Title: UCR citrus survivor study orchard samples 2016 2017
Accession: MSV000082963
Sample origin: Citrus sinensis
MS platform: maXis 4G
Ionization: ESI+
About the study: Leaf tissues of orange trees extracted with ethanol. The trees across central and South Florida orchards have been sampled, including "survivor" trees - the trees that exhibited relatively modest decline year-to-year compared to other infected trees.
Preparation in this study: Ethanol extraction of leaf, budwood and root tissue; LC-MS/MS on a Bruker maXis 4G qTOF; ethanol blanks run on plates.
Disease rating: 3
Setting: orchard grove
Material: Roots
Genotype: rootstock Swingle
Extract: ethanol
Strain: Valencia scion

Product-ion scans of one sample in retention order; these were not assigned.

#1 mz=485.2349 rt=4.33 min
15-100% | 399.1980 485.2336
0-15% | 128.0451 271.1183 285.1397 313.1338 339.1750 381.1883 400.2007 401.2022 482.7309

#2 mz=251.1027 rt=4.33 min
15-100% | 199.0791 208.0843 251.1043
0-15% | 95.0847 98.9750 116.9867 134.9947 177.0035 178.0747 179.0210 187.0820 189.0064 191.0817 207.0651 217.0872 218.0943 219.0154 237.1210

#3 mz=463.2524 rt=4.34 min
15-100% | 161.1319 179.1423 305.1724 323.1841 341.1943 342.1992 359.2063
0-15% | 127.0371 137.1318 151.0738 197.1527 225.1454 237.1452 239.1606 287.1618 306.1797 324.1873 343.2007

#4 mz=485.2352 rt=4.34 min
15-100% | 399.1985 485.2350
0-15% | 267.1263 285.1382 313.1290 339.1725 381.1885 382.1825 399.1519 400.2022 401.2042

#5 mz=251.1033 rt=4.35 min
15-100% | 161.0108 179.0235 187.0747 199.0798 208.0855 217.0928 251.1037
0-15% | 81.0707 98.9757 119.0839 128.9836 161.1290 162.1345 175.0285 177.0111 189.0026 200.0889 221.0297

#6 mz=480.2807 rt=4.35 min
15-100% | 127.0367 161.1309 179.1416 197.1514 305.1773 323.1841 341.1939 342.1976 359.2078 399.1968
0-15% | 95.0845 100.0847 119.0874 313.1298 324.1863 327.1435 360.2108 395.1670

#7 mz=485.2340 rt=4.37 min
15-100% | 399.1956 485.2334
0-15% | 89.0494 92.0562 145.0456 285.1140 285.1420 313.1234 339.1842 381.1850 387.1906 400.1992 409.1619 425.1045 434.1855 460.1702 468.3069 483.2882

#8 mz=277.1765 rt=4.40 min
15-100% | 234.9478 252.9669 277.1749
0-15% | 83.0152 99.9855 118.0013 121.0675 135.1185 168.9226 180.9472 181.9516 198.9339 221.0389 230.9316 256.0420 256.9528 262.0721 266.9485

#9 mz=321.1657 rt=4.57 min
15-100% | 321.1685
0-15% | 121.0983 135.0787 159.0012 169.1229 177.0597 191.0591 225.0363 227.0878 237.0253 261.0234 271.1138 272.8731 281.0839 293.9052 296.0061 299.8987 311.1312

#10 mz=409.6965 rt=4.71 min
15-100% | 409.6981
0-15% | 97.0039 130.0645 180.0866 184.1182 199.0338 213.9730 221.1039 225.0886 269.1276 275.1324 278.9333 299.0978 352.0935 362.0889 370.8754 395.6680 395.7212

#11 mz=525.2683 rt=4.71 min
15-100% | 259.2065 277.2146
0-15% | 85.0274 111.0783 123.0799 129.0693 133.0983 135.1183 149.1304 151.1071 152.1118 159.1204 175.1151 175.1458 176.1576 260.2070 278.2215 525.2679

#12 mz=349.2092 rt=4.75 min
15-100% | 120.0795 194.1184 195.1187 195.1446 197.0452
0-15% | 95.0460 120.0168 125.0092 162.0257 174.9909 177.0571 203.0595 227.0667 246.1218 327.7679 331.8784 333.1007 347.1110

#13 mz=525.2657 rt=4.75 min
15-100% | 137.0956 151.1131 277.2131
0-15% | 97.0624 121.0974 130.0504 175.1451 240.0140 278.2200 308.1277 354.0524 381.1656 409.6815 438.4210 443.9941 454.6952 486.4322 512.8247

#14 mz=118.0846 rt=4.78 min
15-100% | 118.0848
0-15% | 106.0259 112.9488

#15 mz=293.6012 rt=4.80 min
15-100% | 114.8860 137.0573 178.1546 187.1131 221.1225 237.0837 238.0882 244.0972 251.0726 251.0964 252.1500 266.1642 267.0430 268.0959 275.9319 278.9053 280.1043 282.0925

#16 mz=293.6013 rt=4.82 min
15-100% | 137.0548 161.0507 249.1025 251.0804 252.1499 282.0929
0-15% | 115.0058 123.0787 163.1434 169.0574 175.1178 225.1357 248.0739 251.0390 258.1146 281.1201 283.1402 291.0927

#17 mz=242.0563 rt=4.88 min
15-100% | 109.1005 155.0866 156.0916 186.0336 189.0495 201.0518 204.0183 211.0102 212.0322 213.0166 222.0171 223.0375 223.7693 228.0422 229.0246 231.0505 240.0577 242.0569

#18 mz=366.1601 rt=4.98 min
15-100% | 357.1568 357.6598
0-15% | 95.0871 120.0122 177.0081 219.0418 228.0561 231.2135 259.2071 277.2136 279.0338 293.0539 311.0652 339.0517 349.2369 357.1167 358.1645 366.1591

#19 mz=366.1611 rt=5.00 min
15-100% | 277.2138 357.1545 357.6609
0-15% | 109.0992 112.9879 117.0670 121.1012 158.9995 177.0040 189.0027 219.0029 237.0273 261.0258 278.2167 293.0503 297.0483 324.1453 359.1558

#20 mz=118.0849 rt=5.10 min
15-100% | 118.0857
0-15% | 96.9957

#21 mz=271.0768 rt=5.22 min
15-100% | 185.9984 199.0219 206.9406 212.0287 213.0182 215.0207 219.0388 233.0381 241.0563 242.0459 244.0122 244.0319 248.0619 251.0386 252.0563 257.0651 258.0558 260.0723

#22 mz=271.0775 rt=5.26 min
15-100% | 139.0740 153.0123 183.0275 188.9983 204.0176 213.0431 227.0391 233.0403 236.0156 239.9384 240.0456 242.0426 248.1226 251.0212 252.0606 256.2558 258.0505 260.0699

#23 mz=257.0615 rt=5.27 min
15-100% | 135.0456 205.0506 211.9997 213.0496 216.0103 218.0002 218.7645 219.0177 219.0793 227.0340 228.0277 229.0534 230.0455 234.0458 234.9332 236.0120 244.7809 252.9486

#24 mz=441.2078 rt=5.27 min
15-100% | 441.2081
0-15% | 159.1223 215.1328 227.0596 227.0885 237.1072 267.1184 278.2709 291.0860 300.0486 330.3852 337.3847 364.1355 371.0973 374.8926 386.0590 398.0930 407.6600

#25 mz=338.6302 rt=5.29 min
15-100% | 98.9732 116.9856 135.0794 139.9988 158.0111 176.0204 216.1104 225.0850 229.0992 234.0899 243.0956 259.1130 273.1051 281.0801 282.0880 285.0708 313.0694 337.1056

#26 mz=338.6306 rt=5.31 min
15-100% | 98.9723 158.0089 176.0232 216.1121 229.0961 234.0891 243.0958 313.0735 337.1058
0-15% | 135.0765 225.0897 256.0844 265.0846 308.9008 310.0852 314.9352 316.1132 331.2046

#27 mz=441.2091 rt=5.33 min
15-100% | 441.2066
0-15% | 145.0264 157.0800 215.1246 227.0869 228.0898 245.1344 249.7987 258.0317 267.1104 279.1458 299.1760 310.1725 315.1087 359.0945 396.8480 419.7499 432.1429

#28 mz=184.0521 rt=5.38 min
15-100% | 84.9582 142.9816 156.1391 159.9705 161.0347 169.0641 170.0405 179.0413 184.0548
0-15% | 119.1481 146.0256 155.0833 162.0053 172.0385 173.0294 178.9450 181.9821 182.0422

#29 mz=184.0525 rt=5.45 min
15-100% | 152.0290 161.0356 170.0403 179.0440
0-15% | 125.9878 141.0255 142.9678 150.0944 151.0126 156.0271 156.9624 160.0167 160.0751 167.1443 170.0159 172.0450 175.9753 182.0399

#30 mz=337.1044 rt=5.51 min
15-100% | 279.0810 294.9167 337.1060
0-15% | 116.9898 181.0271 191.1134 195.0494 221.9356 243.0991 269.1306 273.0615 277.2815 289.0961 295.9151 300.9006 317.0221 318.9475 326.0760

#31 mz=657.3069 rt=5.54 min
15-100% | 657.3091
0-15% | 187.0957 227.0920 245.1388 246.1416 267.1160 272.0216 307.1623 413.1799 414.1824 447.8429 449.5516 452.1690 453.2019 454.2034 522.4456 590.1396 594.9746

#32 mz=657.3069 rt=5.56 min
15-100% | 657.3097
0-15% | 129.0524 187.0954 191.0662 214.0466 227.0876 227.1273 245.1383 267.1196 339.9857 359.1100 413.1258 413.1749 414.1829 431.2168 453.2074 454.2103 654.3795

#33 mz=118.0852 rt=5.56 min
15-100% | 118.0865
0-15% | 109.0143

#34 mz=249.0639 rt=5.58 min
15-100% | 136.0109 160.0412 179.0010 188.0219 197.0308 199.0167 200.9232 206.0339 214.9500 219.0394 221.0307 226.0488 229.0354 230.0391 235.0547 238.0421 239.0603 241.0442

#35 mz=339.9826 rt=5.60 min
15-100% | 275.2025 339.9847
0-15% | 105.0711 123.1137 143.0035 160.0375 161.0433 214.0432 257.1895 271.1301 276.0029 276.1938 303.2455 313.0764 321.2485 331.1657 338.1000 338.1400

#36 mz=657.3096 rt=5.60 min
15-100% | 339.9825 657.3095
0-15% | 160.0400 187.0972 227.0871 227.1269 245.1362 246.1436 267.1255 337.1042 338.1030 340.9837 341.9778 342.9491 395.1690 413.1805 414.1798 453.2064

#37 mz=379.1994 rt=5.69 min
15-100% | 379.2016
0-15% | 148.0700 225.1016 240.1005 240.1286 258.2258 292.7653 301.8727 317.3122 329.3772 351.1693 354.0962 356.0477 359.2243 365.1130 367.9778 374.8971 377.1325

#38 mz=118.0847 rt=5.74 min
15-100% | 118.0854
0-15% | 96.9962

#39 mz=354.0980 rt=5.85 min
15-100% | 125.0145 354.1003
0-15% | 91.0401 95.0162 117.0716 127.0197 127.0415 129.0587 151.0320 182.0067 204.0950 259.1109 275.1449 289.1004 298.1591 305.0090 331.3213 352.1402

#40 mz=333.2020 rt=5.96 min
15-100% | 333.2009
0-15% | 97.0995 111.0760 131.0488 149.0587 237.9329 242.1583 252.1288 261.1911 275.0614 291.9019 292.9919 299.8996 309.9541 311.1492 327.9922 331.1283 331.2016

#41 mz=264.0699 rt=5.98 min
15-100% | 152.9526 182.0230 184.0099 203.0253 217.0249 220.0266 226.0329 233.0331 234.0459 235.0361 237.7929 241.0511 244.0352 245.0455 250.0585 253.0644 262.0645 264.0688

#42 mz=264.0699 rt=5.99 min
15-100% | 139.9086 184.0385 189.0629 208.1201 211.0199 211.2333 212.0363 222.0163 226.0308 234.2074 235.0348 241.0522 243.7220 244.0299 245.0478 253.0622 261.0486 264.0674

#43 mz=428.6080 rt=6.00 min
15-100% | 359.0721 387.0493 389.1207 402.0746 417.1026 426.1103
0-15% | 162.0693 169.0140 216.0279 315.0441 373.0908 388.0388 390.1263 395.0688 406.0656 408.0461 417.2141 418.0969

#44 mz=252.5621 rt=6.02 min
15-100% | 192.9478 195.9983 207.0419 209.0874 212.0350 220.1015 226.0294 226.1606 227.9442 234.0305 235.0347 241.0639 243.0526 248.9903 249.9665 250.0586 250.9365
0-15% | 189.1483

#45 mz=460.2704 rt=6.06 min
15-100% | 119.0840 135.0793 281.1350 415.2108 416.2117 460.2714
0-15% | 85.0259 111.0449 120.0881 136.0580 136.0827 301.0820 367.0744 397.2037 400.8976 417.2306 428.8474 435.2251

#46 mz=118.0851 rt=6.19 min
15-100% | 118.0658 118.0857 118.1216
0-15% | 117.9607

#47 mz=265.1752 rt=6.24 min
15-100% | 265.1758
0-15% | 98.9755 172.9936 181.9445 186.9980 199.0121 220.9004 231.9315 236.9498 241.9386 250.9738 254.9110 261.9315

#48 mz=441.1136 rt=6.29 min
15-100% | 394.1923 441.1178
0-15% | 137.0066 257.0586 261.9846 269.1105 287.1923 323.9084 326.1263 328.1592 345.0779 347.3084 353.1686 365.9551 371.1728 376.1820 389.1836 439.2168

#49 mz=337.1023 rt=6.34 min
15-100% | 294.9151 335.2205 337.1030
0-15% | 148.1215 150.9768 225.1209 237.9558 240.8818 253.9128 263.1129 280.3295 294.9980 295.8511 296.8951 306.8940 314.9234 326.8977 335.0697

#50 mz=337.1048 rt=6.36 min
15-100% | 312.9300 335.2227 337.1059
0-15% | 111.0209 129.0739 143.0172 258.9391 259.0737 275.1170 278.9109 292.0748 294.9156 300.0703 308.9093 310.9105 313.3888 313.9077 335.1783

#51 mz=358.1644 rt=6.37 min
15-100% | 358.1659
0-15% | 91.0426 139.1109 149.0102 150.0194 156.0346 158.9936 171.0440 191.0158 224.1143 253.9149 278.9123 311.0617 317.1755 321.0443 335.1879 344.0842 349.6627

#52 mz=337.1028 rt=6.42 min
15-100% | 337.1061
0-15% | 84.9538 125.0142 163.0696 195.0988 234.8979 243.1010 260.7424 270.0540 290.9013 293.9731 294.9166 296.1144 312.9954 317.1830 319.9152 332.3820 335.1749

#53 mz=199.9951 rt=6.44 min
15-100% | 146.9666 157.9961 158.9662 174.9893 176.9818 181.9814 194.9914 199.9979
0-15% | 85.9642 125.0086 141.0678 147.0285 156.9605 170.9553 175.9706 185.0451 195.0539 196.0111

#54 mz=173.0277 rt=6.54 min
15-100% | 150.0114 151.0075 170.0442 173.0238
0-15% | 116.1054 130.9317 131.9463 135.0015 149.9355 154.0570 155.9641 162.0053 167.9473 168.0252

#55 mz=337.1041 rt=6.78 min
15-100% | 335.1245 337.1063
0-15% | 171.0317 190.8570 195.0633 195.1209 205.1346 207.1252 213.1472 251.0640 271.1295 294.8794 298.8878 319.2386 320.1931 330.9288 335.0797 335.2212

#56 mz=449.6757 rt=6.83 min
15-100% | 84.0433 130.0481 282.1048 449.6757
0-15% | 76.0375 231.0376 243.0355 252.0957 275.0974 330.3909 367.1774 386.6572 393.9764 433.6585 441.1736 441.6661 445.1945 446.2697

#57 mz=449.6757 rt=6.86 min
15-100% | 130.0482 449.6760
0-15% | 177.0318 243.0435 252.1030 259.0927 282.1117 289.1095 327.2325 334.0894 368.8957 373.2395 395.1590 411.0269 412.8604 418.1702 433.6623 442.1732

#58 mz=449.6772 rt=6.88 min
15-100% | 130.0492 261.0988 401.2344 449.6779
0-15% | 76.0379 84.0424 177.0361 254.9239 274.1117 274.8321 355.2267 388.2603 388.8659 433.6701 440.6891 441.6606 447.1963 447.2787

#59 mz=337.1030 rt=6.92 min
15-100% | 290.9547 335.2194 337.1037
0-15% | 209.0916 230.9310 260.9184 261.8714 276.8829 276.9043 290.8602 290.9056 308.9041 309.3772 312.9312 313.9061 327.9135 330.9138 335.1166

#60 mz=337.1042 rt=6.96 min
15-100% | 309.9433 312.9331 337.0993
0-15% | 134.0395 140.9597 159.0557 187.0335 214.0072 225.0422 242.9118 254.9240 274.9062 287.1934 315.1207 321.0705 324.1131 325.8656 327.8703

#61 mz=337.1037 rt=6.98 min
15-100% | 337.1035
0-15% | 118.0829 166.9769 198.9327 258.8872 269.1057 275.1588 277.0819 290.8950 294.7988 294.9193 295.0815 310.0595 312.9259 313.9527 320.2693 330.9158 335.0825

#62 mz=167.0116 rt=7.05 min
15-100% | 84.9587 125.9860 143.9942 144.9989 162.0001
0-15% | 82.0282 102.9673 124.0847 125.0786 134.9950 143.0343 163.0046

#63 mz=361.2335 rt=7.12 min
15-100% | 359.2166 361.2325
0-15% | 163.0799 264.8647 269.9243 277.7983 298.0842 299.9280 308.9069 310.9135 313.9028 326.0812 327.9012 329.8875 338.9017 340.1287 351.0902 359.0929

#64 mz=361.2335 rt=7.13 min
15-100% | 359.2144 361.2350
0-15% | 232.2460 240.1297 265.2502 269.9235 270.8442 271.9233 272.9232 292.9019 294.1102 300.9034 318.1317 332.8882 338.9066 339.9062 353.1610 359.1380

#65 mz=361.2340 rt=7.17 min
15-100% | 361.2311
0-15% | 262.9134 278.9146 279.1560 284.8727 286.2408 293.0737 293.9201 295.9033 299.9031 305.9255 309.9087 311.8816 314.8904 321.8526 321.8740 338.8899 348.3965

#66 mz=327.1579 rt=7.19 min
15-100% | 75.0286 141.1034 145.0347 160.0672 181.0360 203.0363 212.0791 221.9212 225.0857 239.0661 255.0672 267.1000 270.9201 272.1545 288.1741 297.1066 299.9129 319.7541

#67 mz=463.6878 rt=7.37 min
15-100% | 84.0443 130.0477 447.6831 459.2214 463.6882
0-15% | 137.0071 176.9997 221.9505 245.0415 282.1073 290.8953 426.1754 428.0738 448.1484 451.9203 459.1895 460.2131 462.1843

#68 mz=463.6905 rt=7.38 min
15-100% | 84.0443 130.0498 426.1648 459.2152 463.6937
0-15% | 96.0933 177.0295 245.1154 247.0931 252.0914 259.1050 280.2886 283.1136 383.1534 409.1500 425.7778 455.6718 461.2401

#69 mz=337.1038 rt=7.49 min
15-100% | 308.9052 337.1034
0-15% | 108.0856 216.9737 241.0040 247.1551 271.9251 290.8566 297.1652 297.9081 304.9326 306.9078 307.8967 311.1235 312.9238 317.0150 330.8837 335.2687

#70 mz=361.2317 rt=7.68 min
15-100% | 158.9652 167.0760 202.9451 232.9339 248.9459 260.7185 261.2977 262.0424 262.9076 269.9175 270.1332 308.9019 310.9130 312.8304 319.8815 321.1807 333.3985 359.1084

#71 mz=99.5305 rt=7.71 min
15-100% | 80.9729 97.0141

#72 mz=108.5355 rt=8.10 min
15-100% | 98.5107
0-15% | 89.5069 96.0084 97.5117 98.0060 105.5353

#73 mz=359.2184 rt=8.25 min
15-100% | 281.9245 297.9135 347.2427 359.2207
0-15% | 135.1185 220.9327 229.0727 271.0252 306.9181 307.8708 311.3621 311.9140 320.8984 328.3962 336.2067 336.3787 338.9024 340.2037

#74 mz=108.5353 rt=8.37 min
15-100% | 87.0042 90.9031 98.5111
0-15% | 95.5271 106.5179
